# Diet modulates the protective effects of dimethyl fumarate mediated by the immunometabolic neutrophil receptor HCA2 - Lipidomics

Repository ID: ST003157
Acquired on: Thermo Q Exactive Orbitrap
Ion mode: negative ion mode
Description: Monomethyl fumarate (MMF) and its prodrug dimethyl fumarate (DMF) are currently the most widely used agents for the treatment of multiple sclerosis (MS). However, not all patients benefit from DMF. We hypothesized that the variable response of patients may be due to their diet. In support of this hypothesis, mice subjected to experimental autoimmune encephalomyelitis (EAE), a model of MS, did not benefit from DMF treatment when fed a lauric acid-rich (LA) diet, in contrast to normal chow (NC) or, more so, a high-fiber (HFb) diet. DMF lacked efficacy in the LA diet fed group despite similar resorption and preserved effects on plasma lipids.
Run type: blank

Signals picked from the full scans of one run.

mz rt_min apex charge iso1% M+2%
1362.177 22.96 3.4e4 - - -
935.845 22.96 2.3e4 - - -
992.779 22.96 2.0e4 - - -
1228.818 22.96 2.0e4 - - -
1139.761 22.96 1.8e4 - - -
772.885 22.98 2.2e4 - - -
797.852 22.98 2.1e4 - - -
801.862 22.98 2.1e4 - - -
896.838 22.98 2.0e4 - - -
1812.677 22.98 1.8e4 - - -
1055.789 23.00 2.5e4 - - -
685.866 23.00 2.2e4 - - -
830.843 23.00 2.0e4 - - -
579.873 23.02 3.4e4 - - -
690.414 23.02 2.5e4 - - -
1031.012 23.02 1.9e4 - - -
283.264 23.02 1.8e4 - - -
769.090 23.04 6.8e4 - - -
560.903 23.04 3.4e4 - - -
855.835 23.04 3.0e4 - - -
729.864 23.04 2.6e4 - - -
767.868 23.04 2.5e4 - - -
783.105 23.04 2.5e4 - - -
1266.986 23.04 2.2e4 - - -
564.937 23.04 2.2e4 - - -
1095.819 23.04 2.1e4 - - -
869.087 23.04 2.1e4 - - -
813.841 23.04 2.0e4 - - -
903.845 23.09 2.6e4 - - -
1003.834 23.09 2.2e4 - - -
1361.175 23.11 3.8e4 - - -
679.398 23.11 2.5e4 - - -
1530.365 23.11 2.5e4 - - -
1382.185 23.11 2.0e4 - - -
702.106 23.11 2.0e4 - - -
646.941 23.11 1.9e4 - - -
1333.144 23.14 4.0e4 - - -
1409.213 23.14 3.2e4 1 71 -
1492.307 23.14 2.9e4 - - -
993.808 23.14 2.7e4 - - -
1134.795 23.14 2.7e4 - - -
991.811 23.14 2.6e4 - - -
770.093 23.14 2.6e4 - - -
998.822 23.14 2.5e4 - - -
1408.735 23.14 2.5e4 - - -
1391.213 23.14 2.2e4 - - -
623.085 23.14 1.9e4 - - -
923.823 23.14 1.9e4 - - -
799.555 23.14 1.9e4 - - -
1325.118 23.16 3.9e4 - - -
901.851 23.16 2.8e4 - - -
1126.759 23.16 2.6e4 - - -
1218.782 23.16 2.6e4 - - -
976.849 23.16 2.4e4 - - -
964.825 23.16 2.2e4 - - -
906.068 23.16 1.8e4 - - -
835.857 23.18 2.6e4 - - -
1001.813 23.18 2.3e4 - - -
906.828 23.18 1.9e4 - - -
456.910 23.18 1.8e4 - - -
672.907 23.18 1.8e4 - - -
1408.213 23.23 3.8e4 - - -
1417.236 23.23 3.7e4 - - -
1070.797 23.23 3.0e4 - - -
840.873 23.23 2.8e4 - - -
1231.792 23.23 2.0e4 - - -
1394.721 23.23 1.9e4 - - -
1182.961 23.25 5.9e4 1 75 -
715.847 23.25 4.1e4 - - -
1390.210 23.25 4.1e4 - - -
928.680 23.25 3.5e4 - - -
1108.895 23.25 3.5e4 - - -
640.334 23.25 3.1e4 - - -
956.711 23.25 3.1e4 1 75 -
1129.902 23.25 2.9e4 - - -
762.490 23.25 2.7e4 - - -
659.398 23.25 2.4e4 - - -
790.522 23.25 2.4e4 - - -
718.481 23.25 2.3e4 - - -
1100.866 23.25 2.2e4 - - -
283.264 23.25 1.7e4 - - -
1156.929 23.27 4.1e4 - - -
1268.057 23.27 4.1e4 - - -
900.649 23.27 3.6e4 1 59 -
1260.740 23.27 2.9e4 - - -
690.449 23.27 2.6e4 - - -
1192.757 23.27 2.6e4 - - -
728.474 23.27 2.5e4 - - -
771.523 23.27 2.4e4 - - -
643.852 23.27 2.3e4 - - -
752.460 23.27 2.1e4 - - -
695.403 23.27 2.1e4 - - -
1334.146 23.30 3.7e4 - - -
1521.334 23.30 2.6e4 - - -
740.852 23.30 2.5e4 - - -
1286.773 23.30 1.9e4 - - -
910.678 23.32 2.5e4 - - -
817.557 23.32 2.5e4 - - -
1071.774 23.32 2.5e4 - - -
1138.785 23.32 2.4e4 - - -
1501.332 23.32 2.3e4 1 134 -
1138.930 23.32 2.3e4 - - -
1340.747 23.34 3.8e4 - - -
1241.023 23.34 3.7e4 1 59 -
1039.819 23.34 2.5e4 - - -
1059.798 23.34 2.0e4 - - -
808.841 23.34 1.9e4 - - -
1141.799 23.34 1.8e4 - - -
604.873 23.34 1.7e4 - - -
1044.753 23.37 3.8e4 - - -
1464.275 23.37 2.8e4 - - -
585.866 23.37 2.3e4 - - -
847.814 23.37 2.2e4 - - -
309.174 23.37 2.2e4 - - -
502.850 23.37 2.1e4 - - -
1031.012 23.37 2.1e4 - - -
1418.240 23.39 3.9e4 - - -
865.839 23.39 3.1e4 - - -
1217.780 23.39 3.0e4 - - -
1251.055 23.39 2.8e4 - - -
1112.742 23.39 2.4e4 - - -
715.118 23.39 2.4e4 - - -
1065.997 23.39 2.4e4 - - -
604.919 23.39 2.1e4 - - -
566.130 23.39 2.1e4 - - -
906.069 23.39 1.9e4 - - -
788.816 23.39 1.8e4 - - -
723.434 23.39 1.7e4 - - -
974.817 23.41 2.9e4 - - -
1520.337 23.41 2.3e4 - - -
824.823 23.41 2.2e4 - - -
1095.820 23.41 2.1e4 - - -
1005.826 23.41 2.0e4 - - -
767.868 23.43 2.3e4 - - -
672.862 23.43 1.9e4 - - -
1410.215 23.43 1.7e4 - - -
957.817 23.46 2.7e4 - - -
1042.803 23.46 2.5e4 - - -
1206.771 23.46 2.4e4 - - -
1391.214 23.46 2.4e4 - - -
1147.818 23.46 2.3e4 - - -
1154.929 23.48 5.7e4 - - -
1389.206 23.48 3.8e4 - - -
1407.210 23.48 3.4e4 - - -
998.823 23.48 2.9e4 - - -
916.630 23.48 2.0e4 - - -
756.541 23.48 1.9e4 - - -
1211.995 23.50 4.9e4 - - -
1437.242 23.50 3.3e4 - - -
935.845 23.50 2.1e4 - - -
759.061 23.50 1.8e4 - - -
1133.803 23.55 3.4e4 - - -
1037.827 23.55 3.1e4 - - -
896.838 23.57 3.0e4 - - -
1157.929 23.57 2.6e4 - - -
1519.335 23.57 2.2e4 - - -
1110.790 23.57 2.0e4 - - -
1491.304 23.57 1.9e4 - - -
1286.768 23.57 1.7e4 - - -
733.876 23.59 2.4e4 - - -
1259.751 23.59 2.0e4 - - -
634.118 23.59 1.9e4 - - -
1060.764 23.59 1.8e4 - - -
480.955 23.61 2.8e4 - - -
1052.830 23.61 2.8e4 - - -
1223.025 23.61 2.8e4 - - -
1465.274 23.61 2.7e4 - - -
692.874 23.61 2.6e4 - - -
797.851 23.61 2.3e4 - - -
1028.789 23.61 2.3e4 - - -
835.857 23.61 2.1e4 - - -
918.891 23.61 2.0e4 - - -
1228.818 23.61 1.9e4 - - -
1136.925 23.64 5.1e4 1 86 -
1436.241 23.64 4.2e4 - - -
1269.055 23.64 3.7e4 - - -
1381.179 23.64 3.6e4 - - -
1251.054 23.64 3.3e4 - - -
690.413 23.64 2.8e4 - - -
933.826 23.64 2.3e4 - - -
938.709 23.64 2.3e4 - - -
1501.331 23.64 2.3e4 - - -
984.742 23.64 2.1e4 - - -
283.265 23.64 2.1e4 - - -
643.852 23.64 2.0e4 - - -
662.418 23.64 1.9e4 - - -
779.825 23.64 1.8e4 - - -
902.838 23.66 5.1e4 - - -
1032.813 23.66 4.1e4 - - -
1003.834 23.66 2.8e4 - - -
1307.116 23.66 2.4e4 - - -
1486.752 23.66 2.2e4 - - -
265.148 23.66 2.2e4 - - -
856.802 23.66 1.8e4 - - -
700.912 23.66 1.8e4 - - -
906.827 23.68 2.3e4 - - -
937.838 23.68 2.2e4 - - -
672.907 23.70 1.9e4 - - -
619.773 23.70 1.8e4 - - -
962.832 23.73 3.2e4 - - -
